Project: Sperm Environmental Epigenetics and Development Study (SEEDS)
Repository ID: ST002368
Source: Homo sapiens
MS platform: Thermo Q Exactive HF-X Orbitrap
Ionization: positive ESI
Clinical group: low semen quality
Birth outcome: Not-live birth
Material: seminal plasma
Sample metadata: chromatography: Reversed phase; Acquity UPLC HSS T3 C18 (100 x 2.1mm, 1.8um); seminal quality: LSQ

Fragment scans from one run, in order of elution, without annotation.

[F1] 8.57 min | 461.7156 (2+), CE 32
```text
70.0654;3
72.0811;7
84.0448;3
84.0809;8
86.0965;2
113.0717;2
115.3161;2
175.1188;3
192.1373;5
212.1402;6
223.1475;2
237.1618;7
239.1523;3
240.1362;3
274.1883;9
287.1373;3
332.2222;10
334.2267;3
375.1988;18
375.7046;4
403.2315;13
404.2308;6
416.2802;50
417.2870;8
418.2015;4
439.7208;100
440.2226;34
443.2273;14
444.2334;4
461.7108;25
476.2145;8
856.4496;4
```

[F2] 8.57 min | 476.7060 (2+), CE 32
```text
70.0650;10
72.0808;14
84.0449;5
110.0711;9
112.0865;6
115.0879;4
185.1032;6
204.1412;4
239.1538;4
239.6027;10
290.1442;7
303.1396;4
311.6494;5
329.6533;5
330.1374;8
330.6447;4
338.6523;17
339.1473;10
351.1729;6
351.6655;6
359.6703;5
360.1739;66
360.6730;31
368.6756;5
377.1513;6
381.1858;42
381.6841;16
390.1900;69
390.6920;17
412.1829;9
433.1934;6
445.7014;8
446.1945;9
454.7102;100
455.2097;37
476.7054;71
```

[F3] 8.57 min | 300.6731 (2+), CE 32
```text
71.0857;12
81.0694;14
84.0444;75
86.0956;6
87.0437;6
99.0802;13
101.0711;22
102.0551;23
110.0717;43
130.0492;38
141.0909;18
156.0769;14
176.0818;7
185.0957;11
211.1349;14
216.3345;6
221.1027;11
226.1003;8
236.1722;12
264.1640;7
268.6663;26
277.6696;33
282.1846;7
282.6610;6
283.1560;35
283.6528;8
291.6669;83
292.1705;32
300.6738;100
303.0598;8
408.2625;20
426.2714;25
427.2807;7
436.2602;40
437.2604;8
454.2699;16
```

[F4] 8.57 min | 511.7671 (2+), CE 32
```text
72.0806;8
84.0445;12
86.0964;50
98.0972;8
101.0712;12
110.0715;52
112.1121;9
113.0709;7
129.0670;6
141.0659;11
156.0770;100
156.1027;11
169.1333;18
185.1293;6
197.1288;25
213.1234;18
216.0992;6
241.1188;13
254.1519;11
269.1610;19
298.1389;12
382.2432;8
424.2233;9
433.2285;9
472.3060;9
480.7616;11
481.2595;7
489.7737;22
490.2719;10
493.2777;10
502.2862;29
502.7881;17
503.2910;6
597.2999;9
621.3312;7
782.4169;11
```

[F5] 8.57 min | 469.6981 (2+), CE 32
```text
70.0653;4
72.0809;10
102.0552;2
110.0713;3
112.0871;3
113.0711;3
175.1199;3
185.1045;2
212.1395;7
213.1416;2
240.1351;5
274.1876;2
287.1366;2
304.1607;9
331.6425;2
353.1647;10
353.6624;3
373.6982;2
374.1751;7
374.6822;3
379.1512;3
382.2062;4
382.7090;23
383.1869;12
383.6839;3
403.2344;3
404.2248;2
425.7071;3
446.7335;5
447.2303;100
447.7187;41
448.2143;10
607.2699;2
871.4600;4
```

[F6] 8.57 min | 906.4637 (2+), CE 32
```text
129.1022;70
130.0501;19
136.0762;47
147.0767;18
209.0918;17
226.1219;35
227.0653;16
230.1148;16
233.1661;63
243.1464;31
244.0924;27
245.0782;31
261.1600;35
345.1458;13
348.1942;15
358.1638;28
389.2138;38
486.2217;16
503.2543;52
520.2517;19
649.3032;17
666.3229;100
667.3206;25
765.3784;45
766.3971;19
878.4675;29
882.4571;18
897.9421;23
898.4420;25
906.4697;66
934.4596;14
1047.5079;19
1146.5865;15
1147.5958;13
1235.5950;19
1551.7872;16
```

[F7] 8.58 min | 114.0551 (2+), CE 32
```text
54.4326;9
55.0182;13
55.2872;9
57.3419;10
58.0649;13
68.0498;37
69.0701;29
73.9964;10
78.5630;10
79.0543;40
81.1533;10
82.0287;100
86.0600;27
86.0712;78
86.0975;11
96.0449;14
96.0808;42
97.0273;12
97.0646;25
135.5540;9
144.0355;10
213.3920;11
```

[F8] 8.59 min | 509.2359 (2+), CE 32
```text
74.0603;21
84.0445;26
86.0965;27
88.0394;18
102.0552;14
112.0871;46
113.0706;23
115.0866;33
116.0706;21
140.0345;24
154.0499;17
157.0618;15
158.0925;100
159.0916;36
175.1191;57
188.0706;89
201.1265;16
205.0965;49
213.0872;20
241.0824;36
251.1142;14
258.1070;15
267.0608;18
269.1272;15
299.2001;63
317.2104;19
474.2901;45
478.2336;24
478.7285;65
479.2237;20
491.3250;69
603.3245;75
604.3278;19
714.3522;15
732.3679;59
733.3639;20
```

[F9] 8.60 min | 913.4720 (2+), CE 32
```text
129.1026;24
136.0758;16
147.0769;7
185.0930;8
209.0929;7
212.1405;13
226.1192;8
227.0675;7
233.1652;24
240.1327;12
243.1460;14
244.0906;9
245.0774;8
261.1155;8
261.1600;11
358.1645;9
389.2155;14
403.2292;7
406.2023;6
503.2556;19
520.2528;7
649.2921;8
666.3187;38
667.3178;9
765.3853;17
766.3872;6
783.3812;6
870.4684;100
878.4675;10
904.4622;10
904.9525;14
905.4426;11
913.4841;38
948.4394;7
1061.5365;7
1160.6017;7
```

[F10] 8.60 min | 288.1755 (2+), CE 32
```text
54.5336;8
84.0448;42
84.0806;14
84.9590;9
87.0553;25
95.2636;9
99.0077;11
99.0439;12
100.1116;9
110.0716;8
130.0499;100
141.8535;8
152.0570;25
153.0393;16
199.1353;16
209.1308;19
217.6453;36
226.6478;60
230.1315;9
235.6537;19
236.1541;9
249.6518;9
258.6577;30
271.1659;9
271.6181;30
272.1135;19
274.0644;9
280.6233;15
336.2483;10
391.1800;11
399.3003;16
415.2952;23
417.3063;19
419.3290;21
461.3034;25
541.2831;13
```

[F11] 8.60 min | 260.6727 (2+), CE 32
```text
67.0544;11
84.0809;35
84.9596;3
85.0648;4
129.1023;13
130.0865;4
147.1144;3
167.9172;4
168.9267;13
183.9117;6
185.9289;15
186.9345;5
201.0442;4
203.9392;13
209.0907;4
213.9190;3
213.9588;22
219.8727;3
220.1526;6
226.1187;4
227.9351;5
228.6641;4
231.9696;9
243.1406;3
244.1296;4
251.6667;36
252.1691;10
260.6729;100
345.2516;4
373.2468;17
374.2401;7
391.2573;6
392.2464;10
393.2340;3
485.3032;9
503.3123;9
```

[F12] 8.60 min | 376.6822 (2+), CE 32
```text
94.0538;6
94.0687;5
120.0808;10
124.0758;10
125.0832;20
126.0912;4
134.0964;6
137.0833;4
138.0914;11
139.0991;6
147.1037;8
150.0915;7
151.0993;50
152.1051;7
156.0768;4
162.0918;14
163.0988;14
164.1070;100
165.1119;11
176.1069;31
177.1144;25
178.1218;16
179.1297;4
190.1227;23
191.1304;27
192.1374;9
204.1385;17
205.1453;4
206.1542;19
218.1546;6
249.1722;59
250.1789;19
358.2368;4
```
